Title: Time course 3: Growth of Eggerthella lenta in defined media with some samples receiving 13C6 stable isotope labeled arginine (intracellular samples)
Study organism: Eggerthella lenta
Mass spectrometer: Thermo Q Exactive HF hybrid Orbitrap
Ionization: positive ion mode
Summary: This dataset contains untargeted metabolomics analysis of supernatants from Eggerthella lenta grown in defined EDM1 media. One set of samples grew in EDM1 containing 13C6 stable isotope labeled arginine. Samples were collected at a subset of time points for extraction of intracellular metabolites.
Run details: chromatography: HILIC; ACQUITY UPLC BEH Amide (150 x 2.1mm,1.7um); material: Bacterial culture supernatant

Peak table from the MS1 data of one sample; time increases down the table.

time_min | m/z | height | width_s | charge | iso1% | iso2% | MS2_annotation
6.17 | 116.0819 | 1.7e7 | 3 | 1 | 4 | - | C4H10N3O+
6.17 | 60.0558 | 2.2e6 | 2 | - | - | - |
6.19 | 137.0460 | 1.1e6 | 3 | 1 | 5 | - |
6.21 | 60.0558 | 1.7e7 | 2 | 1 | 2 | - |
6.23 | 60.0559 | 7.2e6 | 4 | - | - | - |
6.36 | 100.0758 | 2.1e6 | 2 | - | - | - |
6.38 | 173.1286 | 9.9e5 | 3 | 1 | 9 | - | C8H17N2O2+
6.43 | 118.0653 | 3.4e6 | 2 | 1 | 1 | - |
6.52 | 214.0803 | 1.1e6 | 41 | - | - | - |
6.53 | 87.0918 | 3.3e6 | 39 | 1 | 5 | - |
6.53 | 118.0863 | 1.4e6 | 47 | 1 | 7 | - |
6.54 | 214.0850 | 2.1e6 | 17 | - | - | - |
6.54 | 146.1177 | 1.1e6 | 4 | 1 | 9 | - |
6.57 | 75.1000 | 1.0e6 | 3 | - | - | - |
6.58 | 157.1086 | 2.8e6 | 3 | 1 | 6 | - |
6.59 | 75.0998 | 1.1e6 | 4 | - | - | - |
6.62 | 87.0919 | 2.3e6 | 3 | - | - | - |
6.70 | 87.0918 | 3.2e6 | 11 | - | - | - |
6.70 | 75.0999 | 1.1e6 | 5 | - | - | - |
6.72 | 158.0272 | 6.2e6 | 27 | - | - | - |
6.78 | 188.0707 | 4.1e7 | 3 | 1 | 12 | 1 |
6.78 | 243.0532 | 4.2e6 | 2 | 1 | 12 | - |
6.78 | 265.1119 | 1.2e6 | 3 | 1 | 14 | - | Thiamine, C12H17N4OS [M]+
6.78 | 146.0602 | 1.1e6 | 3 | - | - | - | C9H8NO+
6.78 | 159.0919 | 1.0e6 | 3 | - | - | - |
6.79 | 118.0652 | 4.9e6 | 24 | 1 | 8 | 9 |
6.80 | 281.0091 | 2.6e6 | 3 | 1 | 12 | 13 |
6.80 | 91.0542 | 8.8e5 | 3 | 1 | 8 | - |
6.81 | 166.0863 | 4.0e8 | 3 | 1 | 10 | - | C9H12NO2+
6.81 | 120.0809 | 1.3e8 | 3 | 1 | 0 | - | C8H10N+
6.81 | 121.0842 | 1.1e7 | 3 | 1 | 3 | - |
6.81 | 103.0543 | 9.1e6 | 3 | 1 | 8 | - |
6.81 | 131.0493 | 3.1e6 | 3 | 1 | 9 | - | C9H7O+
6.81 | 149.0598 | 2.3e6 | 3 | 1 | 8 | - |
6.81 | 107.0492 | 1.5e6 | 3 | 1 | 8 | - |
6.81 | 112.8958 | 1.5e6 | 5 | - | - | - |
6.81 | 167.0836 | 1.2e6 | 3 | - | - | - |
6.82 | 241.9982 | 4.0e7 | 3 | 1 | 10 | 14 |
6.82 | 445.0332 | 1.4e6 | 3 | 1 | 23 | 26 |
6.83 | 325.9596 | 3.7e6 | 3 | 1 | 11 | 22 |
6.83 | 409.9210 | 2.6e6 | 2 | 1 | 11 | 30 |
6.88 | 122.9246 | 6.1e7 | 3 | 1 | 1 | 15 |
6.88 | 290.8475 | 1.7e7 | 4 | 1 | 4 | 29 |
6.88 | 206.8861 | 1.6e7 | 4 | 1 | 2 | 22 |
6.88 | 252.0458 | 1.4e7 | 6 | 1 | 10 | 9 |
6.88 | 374.8089 | 1.8e6 | 3 | 1 | 6 | 33 |
6.88 | 458.7705 | 1.5e6 | 5 | 1 | 6 | 44 |
6.88 | 234.1257 | 1.3e6 | 6 | 1 | 14 | 8 |
6.92 | 208.0139 | 1.0e7 | 3 | 1 | 6 | 15 |
6.92 | 291.9752 | 1.3e6 | 3 | - | - | - |
6.94 | 120.0809 | 3.2e6 | 2 | - | - | - | C8H10N+
6.94 | 132.1019 | 6.9e8 | 4 | 1 | 7 | - |
6.94 | 87.0998 | 1.0e7 | 4 | 1 | 2 | - |
6.94 | 133.0992 | 2.8e6 | 4 | 1 | 5 | - |
6.94 | 345.1845 | 1.9e6 | 4 | 1 | 16 | - |
6.94 | 86.0996 | 1.3e6 | 5 | 1 | 10 | 16 |
6.95 | 86.0935 | 1.3e6 | 3 | - | - | - |
6.99 | 116.0707 | 1.4e6 | 9 | - | - | - |
7.00 | 87.0918 | 2.3e6 | 6 | 1 | 5 | - | C4H11N2+
7.01 | 118.0652 | 3.0e6 | 12 | - | - | - |
7.07 | 118.0653 | 3.0e6 | 29 | - | - | - |
7.07 | 87.0918 | 2.4e6 | 34 | - | - | - | C4H11N2+
7.07 | 116.0707 | 1.4e6 | 6 | - | - | - |
7.11 | 116.0707 | 1.4e6 | 6 | - | - | - |
7.13 | 132.1019 | 2.4e8 | 4 | 1 | 7 | - | C6H14NO2+
7.13 | 118.0864 | 6.1e6 | 6 | 1 | 5 | - |
7.13 | 87.0998 | 5.3e6 | 4 | 1 | 2 | - |
7.13 | 69.0700 | 2.5e6 | 3 | 1 | 5 | - |
7.13 | 133.0993 | 9.4e5 | 4 | 1 | 10 | - |
7.14 | 130.0866 | 1.0e6 | 4 | 1 | 6 | 12 |
7.15 | 115.0867 | 1.5e7 | 4 | 1 | 5 | - | C5H11N2O+
7.16 | 70.0653 | 8.7e5 | 4 | 1 | 5 | - |
7.29 | 116.0707 | 1.2e6 | 7 | - | - | - |
7.29 | 115.0867 | 8.9e5 | 11 | - | - | - | C5H11N2O+
7.31 | 153.1024 | 1.4e6 | 7 | 1 | 7 | - | C8H13N2O+
7.34 | 133.0319 | 2.4e7 | 3 | 1 | 5 | 4 | C5H9O2S+
7.36 | 150.0585 | 1.2e8 | 3 | 1 | 6 | - | Methionine, C5H11NO2S [M+H]+
7.36 | 104.0530 | 7.4e6 | 3 | 1 | 4 | 4 | C4H10NS+
7.36 | 100.0758 | 1.3e6 | 3 | - | - | - |
7.36 | 102.0551 | 1.2e6 | 3 | - | - | - |
7.38 | 123.0554 | 5.6e6 | 3 | 1 | 6 | - | C6H7N2O+
7.53 | 118.0653 | 2.3e6 | 4 | - | - | - |
7.55 | 146.0926 | 5.0e6 | 4 | 1 | 5 | - | 4-guanidinobutanoic acid, C5H11N3O2 [M+H]+
7.58 | 70.0652 | 2.1e6 | 2 | - | - | - |
7.61 | 132.1132 | 8.6e6 | 4 | 1 | 5 | - |
7.61 | 115.0869 | 3.7e6 | 4 | - | - | - | C5H11N2O+
7.61 | 98.0601 | 9.5e5 | 4 | - | - | - |
7.62 | 70.0652 | 1.5e7 | 3 | - | - | - |
7.63 | 116.0706 | 3.9e8 | 4 | 1 | 4 | - | C5H10NO2+
7.63 | 72.0808 | 7.0e6 | 2 | 1 | 12 | - |
7.63 | 226.0452 | 1.2e6 | 5 | 1 | 8 | - |
7.64 | 118.0862 | 7.0e7 | 2 | - | - | - |
7.64 | 182.0814 | 5.1e6 | 6 | 1 | 8 | - | Tyrosine, C9H11NO3 [M+H]+
7.66 | 90.9767 | 2.0e6 | 3 | - | - | - |
7.67 | 70.0652 | 1.9e7 | 3 | 1 | 7 | 1 |
7.67 | 162.0503 | 5.4e6 | 5 | 1 | 5 | - |
7.67 | 226.9516 | 2.8e6 | 5 | - | - | - |
7.69 | 118.0862 | 1.5e8 | 4 | 1 | 6 | - |
7.69 | 72.0809 | 4.2e7 | 4 | 1 | 4 | - |
7.69 | 117.0740 | 3.9e7 | 7 | 1 | 1 | 2 |
7.69 | 160.0347 | 1.4e7 | 4 | - | - | - |
7.69 | 228.0222 | 2.9e6 | 7 | 1 | 6 | - |
7.69 | 296.0096 | 1.5e6 | 6 | 1 | 9 | - |
7.69 | 236.0718 | 1.4e6 | 7 | 1 | 9 | - |
7.70 | 116.0706 | 6.5e8 | 7 | 1 | 5 | - | C5H10NO2+
7.71 | 365.0675 | 1.1e6 | 5 | - | - | - |
7.71 | 116.0707 | 6.0e8 | 4 | 1 | 6 | - | C5H10NO2+
7.71 | 132.1021 | 9.4e6 | 5 | - | - | - |
7.71 | 434.1255 | 3.6e6 | 3 | 1 | 18 | - |
7.71 | 571.1710 | 1.2e6 | 3 | 1 | 38 | - |
7.71 | 436.1414 | 1.1e6 | 4 | 1 | 18 | - |
7.72 | 70.0653 | 2.7e7 | 6 | - | - | - |
7.72 | 138.0527 | 6.7e6 | 3 | 1 | 6 | - |
7.72 | 158.0926 | 3.2e6 | 7 | 1 | 6 | - |
7.72 | 117.0678 | 2.4e6 | 9 | 1 | 8 | - |
7.72 | 297.0799 | 1.7e6 | 4 | 1 | 13 | - |
7.72 | 253.1161 | 1.4e6 | 3 | - | - | - |
7.72 | 412.1436 | 1.2e6 | 4 | 1 | 24 | - |
7.73 | 72.0810 | 2.5e7 | 3 | - | - | - |
7.74 | 116.0944 | 1.4e6 | 3 | - | - | - |
7.75 | 132.1021 | 1.1e7 | 17 | - | - | - |
7.75 | 100.0758 | 1.8e6 | 8 | - | - | - |
7.75 | 118.0898 | 1.2e6 | 8 | - | - | - |
7.78 | 72.0809 | 9.6e6 | 3 | - | - | - |
7.78 | 158.0273 | 5.9e6 | 8 | - | - | - |
7.82 | 214.0802 | 9.2e5 | 28 | - | - | - |
7.82 | 199.0692 | 8.9e5 | 10 | 1 | 9 | - |
7.84 | 177.0872 | 1.3e6 | 16 | 1 | 7 | - | C6H13N2O4+
7.84 | 122.0813 | 1.0e6 | 4 | 1 | 4 | - |
7.85 | 118.0653 | 3.7e6 | 11 | - | - | - |
7.86 | 87.0918 | 1.6e6 | 3 | - | - | - |
7.89 | 100.0758 | 1.9e6 | 5 | - | - | - |
7.98 | 152.0708 | 9.8e6 | 8 | 1 | 7 | - | C8H10NO2+
7.99 | 214.0993 | 1.1e6 | 31 | 1 | 11 | - |
8.00 | 87.0918 | 1.7e6 | 21 | - | - | - |
8.04 | 217.1296 | 1.5e6 | 3 | 1 | 9 | - |
8.04 | 90.0551 | 1.3e6 | 4 | 1 | 3 | - |
8.08 | 132.1021 | 7.5e6 | 12 | - | - | - | C6H14NO2+
8.08 | 72.0809 | 2.1e6 | 5 | - | - | - |
8.08 | 100.0758 | 1.9e6 | 3 | - | - | - |
8.11 | 158.0272 | 7.1e6 | 36 | - | - | - |
8.15 | 100.0758 | 2.0e6 | 6 | - | - | - |
8.15 | 72.0809 | 1.9e6 | 5 | - | - | - |
8.17 | 146.0273 | 1.0e6 | 4 | - | - | - |
8.19 | 142.0477 | 3.4e6 | 5 | 1 | 4 | - |
8.19 | 120.0656 | 2.9e8 | 4 | 1 | 0 | 1 | C4H10NO3+
8.19 | 102.0551 | 4.5e7 | 4 | 1 | 0 | 1 | C4H8NO2+
8.19 | 74.0602 | 3.0e7 | 3 | 1 | 3 | - |
8.19 | 121.0690 | 1.4e7 | 4 | 1 | 1 | 1 |
8.19 | 103.0584 | 2.1e6 | 4 | 1 | 12 | - |
8.19 | 84.0445 | 1.5e6 | 4 | 1 | 4 | - |
8.19 | 175.1080 | 1.1e6 | 4 | 1 | 10 | - |
8.22 | 72.0809 | 1.8e6 | 5 | - | - | - |
8.22 | 203.1140 | 9.4e5 | 4 | 1 | 8 | - |
8.22 | 120.0714 | 8.7e5 | 5 | - | - | - |
8.27 | 132.1021 | 7.9e6 | 7 | - | - | - | C6H14NO2+
8.27 | 233.1068 | 5.3e6 | 7 | 1 | 7 | 4 |
8.27 | 118.0653 | 3.8e6 | 13 | - | - | - |
8.27 | 87.0918 | 1.5e6 | 6 | - | - | - |
8.29 | 72.0809 | 1.8e6 | 3 | - | - | - |
8.31 | 74.0602 | 9.1e5 | 5 | - | - | - |
8.32 | 217.1296 | 7.0e6 | 4 | 1 | 8 | - | C8H17N4O3+
8.32 | 245.1611 | 1.4e6 | 4 | 1 | 11 | - | C10H21N4O3+
8.32 | 87.0919 | 1.2e6 | 3 | - | - | - |
8.33 | 175.1079 | 1.5e7 | 2 | 1 | 8 | 1 |
8.33 | 214.1018 | 1.5e6 | 63 | - | - | - |
8.34 | 118.0654 | 3.3e6 | 5 | - | - | - |
8.37 | 87.0919 | 1.3e6 | 3 | - | - | - |
8.40 | 214.0802 | 1.0e6 | 18 | - | - | - |
8.41 | 158.0271 | 6.6e6 | 7 | - | - | - |
8.41 | 100.0758 | 2.2e6 | 14 | - | - | - |
8.41 | 327.0318 | 1.4e6 | 4 | 1 | 11 | 8 | C9H15N2O7S2+
8.44 | 132.1021 | 6.8e6 | 17 | - | - | - | C6H14NO2+
8.44 | 72.0809 | 1.4e6 | 10 | - | - | - |
8.49 | 166.0534 | 1.2e6 | 4 | 1 | 5 | 4 |
8.53 | 218.1249 | 3.5e7 | 4 | 1 | 8 | 1 | C7H16N5O3+
8.53 | 84.0445 | 1.5e6 | 3 | - | - | - |
8.57 | 169.0586 | 2.0e6 | 5 | 1 | 4 | - |
8.57 | 203.1393 | 1.1e6 | 3 | 1 | 10 | - |
8.58 | 147.0765 | 2.9e7 | 6 | 1 | 5 | 1 | Glutamine, C5H10N2O3 [M+H]+
8.58 | 130.0500 | 1.5e7 | 6 | 1 | 5 | 1 |
8.58 | 72.0809 | 1.2e6 | 4 | - | - | - |
8.58 | 258.1104 | 9.2e5 | 2 | 1 | 9 | - | C8H21NO6P+
8.59 | 106.0499 | 7.4e7 | 3 | 1 | 3 | 1 | C3H7NO3 [M+H]+
8.59 | 88.0394 | 5.2e6 | 3 | 1 | 3 | - |
8.59 | 120.0657 | 2.0e6 | 11 | - | - | - |
8.59 | 128.0320 | 2.0e6 | 4 | 1 | 4 | - |
8.59 | 87.0918 | 1.2e6 | 6 | - | - | - |
8.62 | 132.1022 | 5.2e6 | 4 | - | - | - | C6H14NO2+
8.63 | 190.1187 | 1.1e6 | 3 | 1 | 8 | - |
8.65 | 199.0827 | 1.1e6 | 3 | - | - | - |
8.67 | 158.0271 | 6.9e6 | 9 | - | - | - |
8.67 | 87.0918 | 1.2e6 | 7 | - | - | - |
8.69 | 72.0809 | 1.2e6 | 13 | - | - | - |
8.70 | 100.0758 | 2.1e6 | 8 | - | - | - |
8.73 | 198.0851 | 8.6e6 | 3 | 1 | 7 | - |
8.73 | 214.0599 | 2.7e6 | 2 | - | - | - |
8.73 | 373.1809 | 2.4e6 | 2 | - | - | - | C12H26N6NaO6+
8.75 | 70.0652 | 7.5e6 | 2 | - | - | - |
8.77 | 176.1030 | 1.2e9 | 4 | 1 | 7 | 1 |
8.77 | 159.0765 | 4.9e8 | 3 | 1 | 7 | 1 | C6H11N2O3+
8.77 | 351.1990 | 5.4e7 | 4 | 1 | 13 | 2 | C12H27N6O6+
8.77 | 113.0711 | 3.6e7 | 5 | 1 | 5 | - | C5H9N2O+
8.77 | 177.1005 | 1.3e7 | 4 | 1 | 5 | 5 |
8.77 | 114.0551 | 5.7e6 | 5 | 1 | 4 | - | C5H8NO2+
8.77 | 160.0738 | 3.0e6 | 4 | - | - | - |
8.77 | 158.0927 | 3.0e6 | 4 | 1 | 12 | - |
8.77 | 141.0660 | 1.9e6 | 5 | - | - | - |
8.77 | 176.7609 | 9.4e5 | 4 | - | - | - |
8.78 | 116.0707 | 1.3e7 | 5 | 1 | 5 | - | C5H10NO2+
8.78 | 86.0601 | 1.0e6 | 5 | - | - | - |
8.78 | 175.4486 | 9.7e5 | 5 | - | - | - |
8.79 | 115.0867 | 1.5e7 | 4 | 1 | 6 | - | C5H11N2O+
8.80 | 70.0653 | 4.8e6 | 4 | - | - | - |
8.87 | 214.0602 | 2.4e6 | 9 | - | - | - |
8.87 | 373.1811 | 2.3e6 | 8 | 1 | 14 | 3 | C12H26N6NaO6+
8.90 | 72.0809 | 1.2e6 | 3 | - | - | - |
8.90 | 198.0852 | 9.2e6 | 11 | - | - | - |
8.90 | 116.0707 | 3.8e6 | 11 | - | - | - | C5H10NO2+
8.90 | 203.1505 | 2.7e6 | 3 | 1 | 7 | - |
8.90 | 70.0653 | 1.5e6 | 6 | - | - | - |
8.94 | 72.0809 | 1.2e6 | 3 | 1 | 6 | 2 |
8.95 | 158.0272 | 7.4e6 | 16 | - | - | - |
8.95 | 113.0711 | 1.6e6 | 6 | - | - | - | C5H9N2O+
8.97 | 103.1231 | 8.5e5 | 4 | 1 | 6 | - | C5H15N2+
9.05 | 158.0271 | 7.2e6 | 8 | - | - | - |
9.08 | 118.0652 | 3.7e6 | 39 | - | - | - |
9.08 | 214.1015 | 1.2e6 | 38 | 1 | 11 | - |
9.13 | 100.0758 | 2.2e6 | 35 | - | - | - |
9.13 | 352.0633 | 8.9e5 | 4 | 1 | 13 | 9 | C11H18N3O6S2+
9.14 | 189.1348 | 2.3e6 | 4 | 1 | 6 | - | C7H17N4O2+
9.17 | 214.0993 | 1.2e6 | 23 | 1 | 11 | - |
9.18 | 72.0809 | 1.1e6 | 4 | - | - | - |
9.26 | 214.0850 | 2.5e6 | 8 | - | - | - |
9.26 | 98.9843 | 1.2e6 | 5 | - | - | - |
9.26 | 115.0867 | 1.2e6 | 7 | - | - | - | C5H11N2O+
9.33 | 72.0809 | 1.1e6 | 9 | - | - | - |
9.33 | 115.0867 | 1.1e6 | 4 | - | - | - | C5H11N2O+
9.36 | 156.0769 | 8.5e7 | 3 | 1 | 7 | - | histidine, C6H9N3O2 [M+H]+
9.36 | 158.0271 | 7.2e6 | 19 | - | - | - |
9.37 | 110.0714 | 8.8e6 | 5 | 1 | 5 | - | C5H8N3+
9.37 | 134.0813 | 3.4e6 | 6 | 1 | 5 | - |
9.37 | 100.0759 | 2.0e6 | 3 | - | - | - |
9.37 | 157.0745 | 8.8e5 | 5 | - | - | - |
9.40 | 156.0769 | 8.4e7 | 3 | - | - | - | histidine, C6H9N3O2 [M+H]+
9.44 | 175.1190 | 6.3e8 | 5 | 1 | 7 | - |
9.44 | 349.2310 | 1.4e7 | 3 | 1 | 11 | 1 | C12H29N8O4+
9.44 | 176.1164 | 8.6e6 | 5 | 1 | 5 | - |
9.44 | 158.0927 | 2.6e6 | 4 | 1 | 4 | - |
9.44 | 181.1390 | 1.1e6 | 4 | - | - | - |
9.44 | 70.0653 | 9.9e5 | 7 | - | - | - |
9.49 | 118.0652 | 3.6e6 | 20 | - | - | - |
9.50 | 110.0714 | 2.5e6 | 2 | - | - | - | C5H8N3+
9.50 | 115.0867 | 1.2e6 | 12 | - | - | - | C5H11N2O+
9.52 | 147.1129 | 6.4e7 | 3 | 1 | 6 | - |
9.52 | 156.0769 | 3.0e7 | 2 | - | - | - | histidine, C6H9N3O2 [M+H]+
9.52 | 130.0864 | 1.9e7 | 3 | 1 | 6 | - | C6H12NO2+
9.52 | 84.0809 | 4.6e6 | 3 | 1 | 6 | - |
9.52 | 129.1024 | 1.0e6 | 3 | - | - | - |
9.53 | 158.0272 | 7.2e6 | 6 | - | - | - |
9.53 | 110.0714 | 2.6e6 | 3 | - | - | - | C5H8N3+
9.53 | 100.0758 | 2.0e6 | 6 | - | - | - |
9.56 | 133.1020 | 2.9e6 | 4 | - | - | - |
9.56 | 133.0920 | 2.6e6 | 3 | - | - | - |
9.56 | 133.1244 | 8.5e5 | 5 | - | - | - |
9.57 | 116.0707 | 2.3e8 | 5 | 1 | 6 | - |
9.57 | 115.0868 | 6.8e7 | 5 | 1 | 1 | - | C5H11N2O+
9.57 | 134.1005 | 1.9e7 | 5 | 1 | 2 | - |
9.57 | 265.1873 | 3.2e6 | 5 | 1 | 11 | - | C10H25N4O4+
9.57 | 133.1032 | 2.4e6 | 5 | - | - | - |
9.57 | 133.0906 | 1.9e6 | 3 | - | - | - |
9.57 | 133.1048 | 1.1e6 | 3 | - | - | - |
9.57 | 133.0685 | 9.3e5 | 3 | - | - | - |
9.58 | 133.0915 | 1.8e6 | 4 | - | - | - |
9.58 | 97.0761 | 1.5e6 | 5 | 1 | 5 | - | C5H9N2+
9.64 | 282.0580 | 5.7e6 | 4 | 1 | 7 | 8 | C8H16N3O4S2+
9.64 | 134.1009 | 4.1e6 | 3 | - | - | - |
9.64 | 117.0743 | 3.2e6 | 4 | - | - | - |
9.68 | 214.1018 | 1.2e6 | 29 | 1 | 10 | - |
9.82 | 158.0271 | 7.3e6 | 8 | - | - | - |
9.84 | 214.0850 | 2.9e6 | 14 | - | - | - |
9.89 | 175.1191 | 1.0e7 | 4 | 1 | 6 | - | Arginine, C6H14N4O2 [M+H]+
9.89 | 156.0769 | 8.3e6 | 4 | 1 | 6 | - | histidine, C6H9N3O2 [M+H]+
9.89 | 115.0867 | 3.7e6 | 6 | - | - | - | C5H11N2O+
9.89 | 118.0653 | 2.5e6 | 4 | - | - | - |
9.89 | 134.0813 | 1.6e6 | 5 | 1 | 5 | - | C5H12NO3+
9.90 | 241.0313 | 4.5e7 | 4 | 1 | 6 | 9 | Cystine, C6H12N2O4S2 [M+H]+
9.90 | 176.1032 | 2.4e6 | 4 | 1 | 6 | - | Citrulline, C6H13N3O3 [M+H]+
10.01 | 77.0389 | 8.7e5 | 8 | 1 | 6 | - |
10.02 | 115.0868 | 1.7e6 | 9 | - | - | - | C5H11N2O+
10.07 | 72.0809 | 1.1e6 | 38 | - | - | - |
10.08 | 214.0993 | 1.2e6 | 20 | 1 | 9 | - |
10.08 | 313.0162 | 1.1e6 | 7 | 1 | 9 | 8 | C8H13N2O7S2+
10.19 | 115.0867 | 1.3e6 | 11 | - | - | - | C5H11N2O+
10.21 | 118.0654 | 2.9e6 | 3 | - | - | - |
10.29 | 158.0271 | 8.0e6 | 26 | - | - | - |
10.41 | 77.0389 | 9.4e5 | 8 | - | - | - |
10.42 | 214.0851 | 2.6e6 | 7 | - | - | - |
10.42 | 115.0867 | 1.2e6 | 14 | - | - | - | C5H11N2O+
10.44 | 158.0271 | 8.1e6 | 10 | - | - | - |
10.44 | 72.0809 | 1.0e6 | 36 | - | - | - |
10.55 | 125.9864 | 1.4e6 | 12 | - | - | - |
10.55 | 84.9598 | 1.1e6 | 13 | - | - | - |
10.55 | 77.0389 | 8.7e5 | 4 | 1 | 7 | - |
10.56 | 158.0271 | 8.3e6 | 13 | - | - | - |
10.60 | 115.0867 | 1.0e6 | 4 | - | - | - | C5H11N2O+
10.63 | 214.0850 | 2.4e6 | 9 | - | - | - |
10.64 | 125.9864 | 1.4e6 | 15 | - | - | - |
10.66 | 116.0708 | 1.4e6 | 5 | - | - | - | C5H9NO2 [M+H]+
10.71 | 84.9598 | 8.7e5 | 3 | - | - | - |
10.73 | 77.0389 | 8.8e5 | 10 | - | - | - |
10.74 | 84.9598 | 9.0e5 | 3 | - | - | - |
10.77 | 141.0006 | 3.5e6 | 190 | - | - | - |
10.77 | 115.0869 | 1.1e6 | 5 | - | - | - | C5H11N2O+
10.79 | 84.9598 | 8.5e5 | 7 | - | - | - |
10.81 | 115.0868 | 1.2e6 | 13 | - | - | - | C5H11N2O+
10.97 | 77.0389 | 1.0e6 | 18 | - | - | - |
11.01 | 141.0006 | 3.4e6 | 9 | - | - | - |
11.01 | 116.0708 | 1.7e6 | 3 | - | - | - | C5H9NO2 [M+H]+
11.02 | 115.0867 | 1.1e6 | 9 | - | - | - | C5H11N2O+
11.03 | 116.0707 | 1.8e6 | 9 | - | - | - | C5H9NO2 [M+H]+
11.03 | 72.0809 | 8.9e5 | 7 | - | - | - |
11.14 | 158.0271 | 8.7e6 | 29 | - | - | - |
11.14 | 118.0653 | 2.5e6 | 3 | - | - | - |
11.14 | 77.0389 | 9.1e5 | 15 | - | - | - |
11.15 | 214.0802 | 1.7e6 | 15 | - | - | - |
11.17 | 116.0707 | 1.5e6 | 5 | - | - | - | C5H9NO2 [M+H]+
11.17 | 115.0867 | 1.1e6 | 5 | - | - | - | C5H11N2O+
11.25 | 100.0759 | 2.5e6 | 4 | - | - | - |
11.40 | 116.0707 | 1.7e6 | 14 | - | - | - | C5H9NO2 [M+H]+
11.42 | 214.0850 | 2.8e6 | 10 | - | - | - |
11.43 | 158.0271 | 8.3e6 | 21 | - | - | - |
11.44 | 115.0867 | 1.2e6 | 15 | - | - | - | C5H11N2O+
11.44 | 77.0389 | 9.6e5 | 7 | - | - | - |
11.52 | 116.0707 | 1.5e6 | 5 | - | - | - | C5H9NO2 [M+H]+
11.52 | 72.0809 | 9.5e5 | 20 | - | - | - |
11.60 | 158.0271 | 8.2e6 | 11 | - | - | - |
11.60 | 214.0851 | 2.8e6 | 14 | - | - | - |
11.63 | 116.0708 | 1.5e6 | 8 | - | - | - | C5H9NO2 [M+H]+
11.64 | 115.0867 | 1.3e6 | 15 | - | - | - | C5H11N2O+
11.71 | 116.0707 | 1.4e6 | 8 | - | - | - | C5H9NO2 [M+H]+
11.76 | 77.0389 | 9.6e5 | 13 | 1 | 7 | - |
11.79 | 115.0867 | 1.1e6 | 4 | - | - | - | C5H11N2O+
11.84 | 115.0868 | 1.0e6 | 5 | - | - | - | C5H11N2O+
11.89 | 100.0759 | 2.8e6 | 5 | - | - | - |
11.99 | 116.0709 | 9.2e5 | 7 | - | - | - | C5H9NO2 [M+H]+
